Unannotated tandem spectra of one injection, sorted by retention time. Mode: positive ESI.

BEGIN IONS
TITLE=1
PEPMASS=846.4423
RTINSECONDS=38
415.2119 999
432.2377 556
846.4451 315
119.0854 97
281.1387 50
END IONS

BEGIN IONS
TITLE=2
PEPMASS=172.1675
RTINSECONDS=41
172.1682 999
130.9342 142
130.0902 119
89.9080 82
155.0804 67
154.0820 55
88.0764 49
113.9524 47
127.0852 45
154.9754 39
57.0696 36
155.1060 35
113.0353 30
55.0602 27
109.0974 25
155.0295 24
144.0797 23
116.1081 22
END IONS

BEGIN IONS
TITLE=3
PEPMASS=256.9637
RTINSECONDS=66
173.1295 999
256.9632 881
131.0826 416
98.9766 228
89.0346 153
154.9347 146
196.9553 134
215.1329 126
112.9229 112
102.0908 104
198.9638 101
214.9567 88
240.1278 74
154.9684 68
240.1573 63
114.9546 62
155.9769 58
239.2076 55
END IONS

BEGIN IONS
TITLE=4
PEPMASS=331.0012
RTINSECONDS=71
98.9846 999
331.0042 802
314.1471 519
149.0218 428
176.9888 306
150.0260 304
254.9933 264
252.9921 260
91.0561 247
92.0586 175
206.0893 164
174.9950 158
229.9290 155
271.9390 140
169.9094 84
229.9697 72
289.9120 70
208.9096 69
END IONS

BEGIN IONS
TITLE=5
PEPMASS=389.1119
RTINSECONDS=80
207.0311 999
223.0632 849
281.0502 758
297.0795 302
389.1096 245
149.0445 228
372.3171 208
355.0706 116
167.0547 98
191.0006 89
265.0202 85
266.9961 84
372.1119 81
248.9871 68
329.0063 56
129.0562 52
371.0994 51
329.0760 50
END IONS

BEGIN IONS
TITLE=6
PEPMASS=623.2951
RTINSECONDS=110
623.2985 999
563.2770 232
507.2480 183
492.3471 88
104.1072 77
448.1798 41
504.2055 31
430.1678 22
460.1829 17
297.0223 11
605.2899 10
END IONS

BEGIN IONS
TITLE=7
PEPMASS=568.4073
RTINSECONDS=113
510.3548 999
184.0723 134
568.4075 129
492.3441 59
END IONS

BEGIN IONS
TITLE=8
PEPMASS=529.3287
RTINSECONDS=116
529.3289 999
492.3419 131
104.1089 74
499.7927 70
327.2937 45
492.2777 42
445.2032 37
162.9461 24
433.2665 17
493.3525 16
316.9513 12
240.0966 12
527.6480 12
490.8011 11
489.2387 11
357.1766 10
290.9313 10
500.2929 10
END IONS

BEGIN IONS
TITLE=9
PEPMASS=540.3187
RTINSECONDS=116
540.3231 999
104.1068 155
489.2425 135
262.0773 66
473.2822 44
203.0267 29
162.9600 26
532.3358 24
445.1932 22
203.0096 15
END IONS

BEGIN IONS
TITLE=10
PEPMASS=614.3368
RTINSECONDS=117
532.3387 999
614.3378 842
473.2672 425
451.2258 230
554.3216 118
104.1085 76
END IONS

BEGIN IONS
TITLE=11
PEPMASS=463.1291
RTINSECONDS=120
281.0511 999
223.0635 594
207.0321 400
297.0824 375
446.1208 358
371.1046 282
355.0692 262
342.0173 237
430.0868 182
341.0199 151
267.0001 143
445.1143 107
149.0448 82
265.0216 73
167.0555 44
END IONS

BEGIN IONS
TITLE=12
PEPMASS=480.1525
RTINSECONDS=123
281.0508 999
223.0632 738
463.1310 529
297.0824 492
207.0318 440
371.1001 398
355.0699 317
445.1204 170
480.1583 165
266.9997 114
149.0441 104
265.0198 63
429.0894 58
167.0547 47
341.0175 46
END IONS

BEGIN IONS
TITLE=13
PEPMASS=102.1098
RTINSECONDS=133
60.0472 999
60.0831 95
END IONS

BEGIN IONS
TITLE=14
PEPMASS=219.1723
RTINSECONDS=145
98.9753 999
219.1731 650
159.0323 403
158.9957 160
203.1422 154
54.9881 72
END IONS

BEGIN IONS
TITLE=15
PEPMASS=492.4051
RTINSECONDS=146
102.1287 999
475.2971 727
492.4041 594
363.1732 555
419.2347 412
307.1104 200
251.0466 150
149.0256 75
411.1024 60
101.1172 56
END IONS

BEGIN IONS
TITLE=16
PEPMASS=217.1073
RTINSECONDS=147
217.1099 999
98.9757 460
155.0683 260
157.0168 257
173.0830 212
111.0445 130
158.0125 100
175.9822 94
129.0714 81
139.0022 69
128.0614 69
69.0725 59
156.9305 55
157.1351 52
55.0589 48
115.9699 47
114.9174 45
199.1061 44
END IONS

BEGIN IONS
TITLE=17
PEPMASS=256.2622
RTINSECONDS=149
256.2639 999
239.1360 227
163.0753 191
154.9771 190
113.9516 131
127.0876 70
105.0346 64
196.0026 35
214.1559 34
197.0914 28
88.0764 25
84.0816 25
102.0917 22
195.9549 22
85.0418 20
173.1287 19
155.0120 19
215.0334 19
END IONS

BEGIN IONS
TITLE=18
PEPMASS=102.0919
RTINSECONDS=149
60.0479 999
102.0936 630
60.0841 60
END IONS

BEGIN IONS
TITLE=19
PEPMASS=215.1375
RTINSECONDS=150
113.9505 999
154.9770 860
173.1281 388
154.9334 161
89.0360 147
131.9627 138
131.0824 132
69.9619 114
174.0062 111
71.9413 87
155.9998 76
180.0667 51
173.0987 45
156.0772 41
END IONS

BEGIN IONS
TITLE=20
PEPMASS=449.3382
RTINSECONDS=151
449.3435 999
59.0628 529
127.1181 21
END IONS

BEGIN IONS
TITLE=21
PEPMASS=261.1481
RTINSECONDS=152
98.9758 999
99.9788 262
160.0380 260
141.0034 194
140.0013 181
201.0703 138
159.0372 130
159.9991 125
158.9967 124
201.0545 122
141.0408 119
220.0580 76
201.0308 61
160.0078 54
160.0546 54
157.0565 54
191.0828 51
201.0143 41
END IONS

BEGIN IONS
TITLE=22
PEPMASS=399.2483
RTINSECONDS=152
338.9691 999
256.9681 757
299.1646 518
381.3159 375
199.0685 295
339.0080 219
336.8855 187
174.9305 157
173.0954 156
338.1938 125
85.1028 110
251.8999 108
180.9838 91
143.0144 81
236.9241 78
235.0485 78
83.0528 62
71.0897 57
END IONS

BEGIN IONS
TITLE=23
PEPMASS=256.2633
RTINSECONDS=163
256.2623 999
154.9771 164
163.0730 139
239.1338 114
113.9499 100
105.0341 77
239.1647 51
127.0922 46
195.9509 44
127.0806 40
155.0091 33
88.0771 33
214.1709 29
59.0551 28
173.1250 26
239.1451 23
215.0244 20
171.1074 17
END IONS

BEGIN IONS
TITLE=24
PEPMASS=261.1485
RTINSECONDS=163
98.9749 999
140.0011 625
99.9812 392
201.0048 296
98.9854 290
160.0381 248
159.0339 247
141.0001 244
141.0122 202
220.0931 194
159.9960 194
158.9972 181
226.1120 157
140.9600 155
201.0959 148
159.0208 132
200.0600 111
139.0025 92
END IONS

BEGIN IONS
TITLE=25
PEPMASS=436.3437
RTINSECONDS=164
436.3380 999
149.0224 990
391.2843 810
271.9778 141
167.0340 124
279.1603 107
401.3003 86
401.2268 86
352.1935 80
419.3365 66
419.3128 44
END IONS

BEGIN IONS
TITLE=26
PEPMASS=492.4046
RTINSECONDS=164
102.1273 999
475.2994 460
492.4079 440
363.1718 346
419.2296 186
391.2832 149
251.0431 123
307.1050 110
307.1483 51
369.0059 45
149.0245 42
END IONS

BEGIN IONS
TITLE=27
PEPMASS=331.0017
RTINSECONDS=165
331.0012 999
98.9842 823
314.1479 649
149.0216 435
176.9895 375
252.9947 372
91.0564 316
150.0252 311
254.9981 237
92.0577 231
174.9921 216
206.0863 149
205.0848 128
270.9564 90
129.0592 82
271.9418 79
289.9149 62
286.9782 56
END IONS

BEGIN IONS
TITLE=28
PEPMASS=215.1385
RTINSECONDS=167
113.9509 999
154.9777 793
173.1290 347
131.9616 180
131.0811 106
174.0115 97
69.9625 90
198.1330 76
71.9428 75
89.0346 67
127.0850 66
154.9324 55
215.1402 54
173.0867 51
END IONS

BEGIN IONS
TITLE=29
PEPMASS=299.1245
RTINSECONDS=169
187.0002 999
299.1267 673
130.9379 664
243.0650 401
282.2783 220
96.9505 171
153.0137 116
280.9398 73
265.2490 62
57.0721 48
95.0833 42
196.9360 41
END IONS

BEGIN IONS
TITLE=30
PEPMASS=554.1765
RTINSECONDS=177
371.1008 999
355.0692 752
554.1754 274
223.0626 247
281.0505 230
266.9980 203
207.0310 110
537.1471 103
297.0807 58
519.1347 51
END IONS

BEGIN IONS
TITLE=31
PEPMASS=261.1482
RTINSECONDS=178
98.9758 999
159.0331 304
141.0033 280
158.9946 232
160.0344 207
159.9998 181
139.9991 166
99.9778 154
220.0562 126
201.0620 109
201.0244 80
177.0742 75
200.9681 65
200.0630 60
244.2446 59
140.9658 58
54.9894 51
226.1844 47
END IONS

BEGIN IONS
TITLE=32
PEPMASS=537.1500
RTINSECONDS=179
371.0989 999
355.0724 737
281.0514 346
266.9993 316
223.0620 168
504.1002 153
520.1332 135
282.0570 131
416.0298 123
476.9560 110
207.0286 94
341.0234 65
445.1340 59
147.0639 58
282.0425 57
519.1549 57
477.1729 48
504.1212 41
END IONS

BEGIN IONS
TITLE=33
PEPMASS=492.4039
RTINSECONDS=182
102.1280 999
492.3976 500
475.2966 492
363.1700 355
307.1096 172
419.2298 140
251.0467 94
149.0215 72
391.2795 51
END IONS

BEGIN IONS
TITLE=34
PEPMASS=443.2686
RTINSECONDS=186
309.2092 999
443.2671 839
383.2450 141
END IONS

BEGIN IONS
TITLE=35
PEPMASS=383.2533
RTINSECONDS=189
383.2526 999
309.2100 832
323.2245 280
81.0707 102
247.2393 92
341.2066 71
201.1299 61
365.3143 60
175.1449 55
145.0995 51
157.1035 49
95.0827 48
171.1194 48
135.1166 47
175.1051 45
323.0012 40
END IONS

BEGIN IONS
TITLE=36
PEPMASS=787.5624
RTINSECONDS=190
787.5581 999
443.2668 886
727.5394 393
309.2102 245
635.4922 117
383.2455 100
653.5008 78
401.2556 50
695.5062 43
END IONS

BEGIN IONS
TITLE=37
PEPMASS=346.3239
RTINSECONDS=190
328.2930 999
329.0046 224
254.2554 216
98.9837 112
272.2654 76
57.0736 64
71.0854 57
109.1037 55
327.9695 52
95.0841 48
96.0893 45
329.1068 41
328.3255 40
END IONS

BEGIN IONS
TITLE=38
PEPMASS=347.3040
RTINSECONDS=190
329.2932 999
347.3071 322
98.9864 284
330.0045 231
174.9993 153
272.2574 152
96.0953 45
81.0772 42
END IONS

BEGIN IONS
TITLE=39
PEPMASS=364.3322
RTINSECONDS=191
329.2971 999
347.3063 552
255.2567 171
364.3350 100
327.2817 87
254.2567 78
253.2588 64
328.2944 58
273.2765 44
END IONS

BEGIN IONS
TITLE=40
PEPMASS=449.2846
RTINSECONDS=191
367.2830 999
449.2845 546
59.0635 354
389.2680 179
315.2274 127
366.1816 95
389.2482 64
104.9922 45
END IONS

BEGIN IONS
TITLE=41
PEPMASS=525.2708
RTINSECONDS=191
465.2482 999
525.2748 328
391.2082 149
213.0012 55
391.2242 40
END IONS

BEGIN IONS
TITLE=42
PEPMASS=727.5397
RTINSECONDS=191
727.5403 999
667.5118 366
309.2072 244
653.4941 221
401.2623 214
635.4955 197
667.5416 109
555.4008 104
383.2473 94
635.4678 89
653.5209 87
475.2967 82
383.2942 64
443.2699 60
401.2911 57
697.5803 27
517.9053 23
337.1015 19
END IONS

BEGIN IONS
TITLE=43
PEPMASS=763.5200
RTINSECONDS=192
763.5136 999
727.5330 160
653.5026 152
309.2114 131
690.4581 98
635.4846 97
401.2570 67
383.2471 61
419.2245 55
616.4172 30
475.3007 24
727.5772 17
761.0587 10
690.5024 9
420.2181 9
401.2337 8
703.2582 8
365.2566 7
END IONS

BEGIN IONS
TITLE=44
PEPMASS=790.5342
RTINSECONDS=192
790.5315 999
446.2420 654
309.2085 138
383.2455 36
730.5537 35
727.5403 29
END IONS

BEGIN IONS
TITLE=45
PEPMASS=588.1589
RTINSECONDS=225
477.0527 999
326.9656 626
415.0378 626
588.1596 413
135.0621 324
493.0803 317
313.2379 270
571.1293 233
403.0327 194
553.1198 184
481.0795 137
571.4246 136
465.0472 124
388.9796 122
341.0175 67
570.1512 54
197.0771 48
201.1105 48
END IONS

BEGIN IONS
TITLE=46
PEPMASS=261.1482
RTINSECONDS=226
98.9768 999
141.0032 263
159.9974 246
159.0326 230
201.0585 225
140.0012 224
158.9937 211
160.0405 180
99.9774 162
200.9761 161
201.0910 133
201.0078 130
141.0427 103
201.0245 87
220.0988 86
191.0807 80
219.0519 75
54.9933 63
END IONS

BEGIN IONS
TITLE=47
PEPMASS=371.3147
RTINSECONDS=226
371.3186 999
129.0535 502
266.9991 274
259.1960 259
355.0718 244
147.0659 203
111.0424 191
101.0604 155
354.2289 147
241.1730 87
83.0488 73
354.3393 72
355.0983 67
354.3575 67
353.2962 67
241.1900 62
177.1663 59
251.0266 57
END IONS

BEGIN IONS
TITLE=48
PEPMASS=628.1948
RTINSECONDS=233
371.1017 999
355.0704 905
628.1938 701
445.1200 290
223.0632 254
266.9982 209
281.0509 205
341.0174 194
429.0890 163
593.1580 82
297.0821 75
207.0319 74
611.1685 61
END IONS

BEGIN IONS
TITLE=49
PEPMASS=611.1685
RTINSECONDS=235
355.0706 999
371.0962 681
356.0716 253
266.9966 222
593.1816 187
267.9998 161
223.0584 107
445.1265 105
281.0496 102
384.9706 88
445.1605 87
551.0240 84
341.0266 82
222.0828 80
221.0824 77
282.0485 75
551.1503 67
550.8995 67
END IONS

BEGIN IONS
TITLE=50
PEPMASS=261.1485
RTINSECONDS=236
98.9764 999
140.0017 318
159.0318 300
160.0358 267
141.0018 186
158.9974 174
99.9776 174
99.9867 117
201.0173 112
159.9973 106
201.1010 97
201.0555 93
200.0576 86
141.0434 70
219.1098 69
244.1611 68
140.9868 66
177.0876 58
END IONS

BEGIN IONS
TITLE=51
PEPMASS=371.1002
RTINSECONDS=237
355.0694 999
266.9984 759
371.0972 427
129.0531 385
73.0471 153
281.0524 150
326.9594 121
259.1864 74
251.0281 72
101.0609 72
310.9855 69
147.0693 63
111.0463 62
244.9059 51
241.1882 51
353.3099 49
330.0947 47
312.8795 46
END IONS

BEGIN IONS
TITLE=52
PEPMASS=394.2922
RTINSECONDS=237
394.2966 999
151.0289 747
150.0265 582
149.0223 455
152.0313 237
377.3314 210
229.9295 179
195.1252 146
152.0434 91
169.0405 88
271.9866 88
293.1609 75
289.9833 72
167.0338 69
377.2502 64
282.1720 57
213.9317 57
333.9783 53
END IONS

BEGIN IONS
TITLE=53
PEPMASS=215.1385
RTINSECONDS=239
113.9505 999
154.9767 829
173.1280 406
215.1359 235
131.0795 217
131.9614 135
69.9623 125
198.1307 80
174.0058 80
89.0362 69
71.9405 65
154.9312 57
112.9226 55
END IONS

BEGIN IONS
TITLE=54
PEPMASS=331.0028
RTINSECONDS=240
331.0015 999
98.9847 928
314.1445 515
176.9883 418
252.9979 411
149.0225 350
254.9925 298
150.0266 286
174.9922 225
91.0558 216
92.0577 172
205.0891 152
313.2667 140
206.0921 111
149.0427 70
80.9760 66
271.9350 65
229.9306 60
END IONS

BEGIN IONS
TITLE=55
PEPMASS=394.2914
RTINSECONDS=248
394.2953 999
151.0280 748
150.0259 716
149.0231 563
152.0304 300
229.9279 168
169.0385 129
271.9756 108
377.3227 79
282.1664 77
195.1223 68
168.0367 59
71.0876 57
170.0412 55
333.9764 53
352.2048 49
289.9869 42
167.0356 41
END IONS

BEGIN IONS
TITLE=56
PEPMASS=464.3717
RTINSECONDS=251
464.3716 999
74.0980 688
447.1181 650
343.0181 401
431.0828 288
429.0872 202
355.0688 164
341.0163 135
281.0515 89
207.0274 87
391.2909 56
223.0620 56
342.0226 53
266.9975 49
149.0212 39
88.1128 38
END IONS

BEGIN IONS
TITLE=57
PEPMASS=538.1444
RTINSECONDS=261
223.0628 999
281.0509 911
207.0319 532
521.1188 451
538.1450 412
299.0616 159
297.0830 109
503.1057 88
END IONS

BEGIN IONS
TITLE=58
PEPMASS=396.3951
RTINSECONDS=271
59.0633 999
396.3936 807
338.3423 640
321.3119 77
338.3671 74
379.2271 44
END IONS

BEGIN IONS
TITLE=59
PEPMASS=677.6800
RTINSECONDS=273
677.6812 999
339.3442 701
338.3438 515
340.3518 408
555.8098 82
304.3056 59
303.2994 59
616.8683 39
615.7785 38
322.3154 38
581.7346 37
557.7748 37
633.7941 29
END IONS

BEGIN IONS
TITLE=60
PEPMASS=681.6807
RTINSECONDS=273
344.3513 999
681.6821 343
559.8402 51
END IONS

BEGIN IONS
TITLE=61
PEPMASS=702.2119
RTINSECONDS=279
702.2123 999
355.0701 525
371.1006 500
429.0876 374
445.1194 363
341.0185 260
281.0511 155
266.9996 109
667.1750 106
223.0639 102
297.0821 76
207.0323 45
519.1382 33
685.1857 29
315.0967 23
END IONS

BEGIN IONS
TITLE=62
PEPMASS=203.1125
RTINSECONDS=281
143.0546 999
82.9985 923
102.0923 914
101.0086 735
203.1102 595
101.9502 308
161.0948 265
143.0193 239
60.0467 236
102.1295 145
162.0063 116
161.9664 105
186.1146 71
161.0685 66
128.9511 64
168.1075 56
142.9751 52
71.9521 52
END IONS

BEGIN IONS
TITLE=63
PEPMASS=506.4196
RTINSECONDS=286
88.1127 999
506.4195 743
471.2399 80
END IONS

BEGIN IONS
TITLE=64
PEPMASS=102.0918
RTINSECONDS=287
60.0477 999
102.0928 612
60.0840 77
END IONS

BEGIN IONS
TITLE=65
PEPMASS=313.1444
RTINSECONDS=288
149.0232 999
91.0556 774
313.1423 402
205.0832 237
239.0695 63
271.9423 59
END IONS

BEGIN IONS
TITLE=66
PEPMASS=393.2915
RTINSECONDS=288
149.0231 999
393.2910 856
150.0268 844
151.0280 660
281.1662 110
167.0329 106
168.0379 106
169.0396 81
280.1620 75
71.0876 52
57.0715 43
END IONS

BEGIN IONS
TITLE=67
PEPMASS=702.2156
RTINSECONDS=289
702.2113 999
355.0693 535
371.1009 521
445.1189 409
429.0883 400
341.0171 243
281.0517 158
667.1772 120
223.0630 117
266.9987 105
297.0816 86
207.0318 44
519.1376 35
315.0915 22
685.1845 22
END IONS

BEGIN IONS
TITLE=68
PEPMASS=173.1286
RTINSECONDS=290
113.9522 999
131.0834 975
173.1278 863
154.9774 790
89.0349 341
71.9425 224
112.9223 220
69.9666 181
131.9636 130
86.0624 114
69.9600 89
54.9423 65
156.0656 63
155.0662 63
137.1006 59
129.0708 57
155.1056 55
156.0864 47
END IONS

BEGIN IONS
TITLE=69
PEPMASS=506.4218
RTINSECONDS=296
506.4171 999
88.1128 988
399.1312 357
281.0492 65
369.1273 59
369.1029 47
488.2764 41
473.1410 40
471.2385 40
END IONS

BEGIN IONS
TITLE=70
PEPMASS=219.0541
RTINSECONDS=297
98.9759 999
159.0333 305
203.1417 181
158.9901 151
54.9887 93
161.1343 79
145.0984 50
71.9574 43
END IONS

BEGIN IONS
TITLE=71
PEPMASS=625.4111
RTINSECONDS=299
625.4062 999
105.0687 201
END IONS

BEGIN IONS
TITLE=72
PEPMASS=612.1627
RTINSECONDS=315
281.0508 999
612.1658 731
355.0699 728
297.0825 543
595.1367 239
223.0637 221
207.0316 126
299.0620 86
373.0794 70
266.9978 67
371.1017 46
END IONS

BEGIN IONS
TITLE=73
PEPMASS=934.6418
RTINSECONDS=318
934.6405 999
749.4274 184
693.3656 122
527.3002 97
637.3061 87
731.4173 78
805.4838 74
471.2386 58
675.3542 53
415.1751 47
581.2352 44
619.2859 32
787.4736 25
563.2228 23
861.5616 21
583.3686 20
899.5966 10
861.5396 7
END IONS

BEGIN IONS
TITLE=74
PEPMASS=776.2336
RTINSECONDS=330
776.2326 999
371.1019 518
355.0708 500
445.1207 285
429.0895 282
281.0510 240
741.1927 225
341.0186 211
503.1077 206
266.9986 85
223.0636 81
297.0822 79
519.1389 71
415.0385 39
389.1130 34
207.0321 29
END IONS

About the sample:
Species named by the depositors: Homo sapiens
Study: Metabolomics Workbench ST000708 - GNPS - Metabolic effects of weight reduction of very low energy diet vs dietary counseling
